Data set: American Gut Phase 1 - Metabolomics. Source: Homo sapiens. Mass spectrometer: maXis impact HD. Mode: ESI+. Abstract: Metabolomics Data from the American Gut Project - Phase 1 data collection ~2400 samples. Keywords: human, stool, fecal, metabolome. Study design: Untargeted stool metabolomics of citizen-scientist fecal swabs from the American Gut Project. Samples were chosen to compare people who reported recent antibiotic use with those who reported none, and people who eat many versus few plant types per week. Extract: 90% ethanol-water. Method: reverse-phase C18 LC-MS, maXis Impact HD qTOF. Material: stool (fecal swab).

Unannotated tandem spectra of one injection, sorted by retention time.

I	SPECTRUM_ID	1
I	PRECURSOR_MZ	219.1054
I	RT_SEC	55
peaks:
219.1083 = 478;
217.1054 = 1000;
202.0889 = 61;
200.0768 = 67;
184.0939 = 187;
177.0125 = 70;
160.0999 = 131;
124.0390 = 239;
103.0789 = 96;
90.0560 = 149
END

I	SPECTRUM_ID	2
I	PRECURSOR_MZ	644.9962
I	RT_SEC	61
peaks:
644.9949 = 944;
625.2205 = 833;
618.8168 = 583;
611.6387 = 889;
563.5599 = 917;
547.0596 = 889;
476.0305 = 1000;
432.3705 = 694;
325.2242 = 750;
196.9112 = 666
END

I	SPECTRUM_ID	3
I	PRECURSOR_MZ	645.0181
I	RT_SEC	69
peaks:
645.0226 = 1000;
627.1364 = 413;
594.0472 = 333;
469.7729 = 333;
416.8620 = 349;
384.8853 = 349;
273.9506 = 381;
257.8907 = 429;
176.0645 = 429;
115.0399 = 556
END

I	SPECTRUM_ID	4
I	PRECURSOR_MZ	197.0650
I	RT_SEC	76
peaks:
197.0655 = 1000;
178.0499 = 56;
168.9832 = 86;
158.0556 = 70;
151.9606 = 56;
140.0437 = 182;
138.9345 = 72;
123.9594 = 72;
117.0590 = 110;
89.0563 = 67
END

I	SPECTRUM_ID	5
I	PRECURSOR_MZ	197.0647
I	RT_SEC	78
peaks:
197.0676 = 1000;
182.0419 = 99;
168.0638 = 117;
141.0429 = 53;
140.0444 = 377;
99.0591 = 85;
93.0684 = 64;
82.0385 = 79
END

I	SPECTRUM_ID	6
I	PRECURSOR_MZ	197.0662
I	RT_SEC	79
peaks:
197.0645 = 1000;
172.9469 = 100;
166.0250 = 86;
162.9721 = 97;
155.0013 = 56;
140.0462 = 267;
140.0116 = 78;
136.9308 = 69;
135.1224 = 83;
131.0612 = 47
END

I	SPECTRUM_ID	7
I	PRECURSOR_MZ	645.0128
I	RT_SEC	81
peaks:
615.9450 = 574;
603.4828 = 525;
535.5768 = 459;
530.8508 = 1000;
507.8792 = 443;
458.9017 = 361;
425.4471 = 541;
418.9488 = 361;
385.0064 = 426;
384.0070 = 492
END

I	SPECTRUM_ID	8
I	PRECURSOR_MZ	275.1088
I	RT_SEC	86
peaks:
275.1091 = 1000;
259.1181 = 131;
241.0822 = 67;
218.9921 = 64;
210.9684 = 86;
207.0461 = 94;
171.0112 = 80;
154.9940 = 72;
134.0584 = 107;
107.0783 = 70
END

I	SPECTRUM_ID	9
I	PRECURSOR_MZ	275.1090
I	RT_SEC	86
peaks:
275.1085 = 1000;
259.1227 = 45;
252.9912 = 46;
250.9441 = 66;
231.0889 = 60;
196.8563 = 45;
139.0757 = 58;
127.0761 = 48;
89.0619 = 58;
81.0672 = 58
END

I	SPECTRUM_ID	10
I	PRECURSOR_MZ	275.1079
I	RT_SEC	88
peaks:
275.1086 = 1000;
268.8634 = 68;
253.0373 = 48;
240.1010 = 34;
228.9694 = 80;
202.9157 = 40;
198.0373 = 52;
181.0242 = 38;
170.1075 = 52;
158.9660 = 56
END

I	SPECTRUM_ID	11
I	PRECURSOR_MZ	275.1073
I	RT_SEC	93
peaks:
275.1104 = 1000;
266.0572 = 29;
259.1125 = 106;
255.0934 = 30;
230.9522 = 27;
225.0393 = 36;
216.9957 = 37;
214.0019 = 31;
187.0558 = 36;
142.0836 = 46
END

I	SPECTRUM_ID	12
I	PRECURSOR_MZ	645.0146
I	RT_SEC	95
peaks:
645.0148 = 1000;
614.7910 = 556;
602.0093 = 500;
482.0188 = 537;
475.8793 = 648;
464.2729 = 463;
418.3401 = 704;
414.4501 = 686;
284.8441 = 537;
197.1248 = 593
END
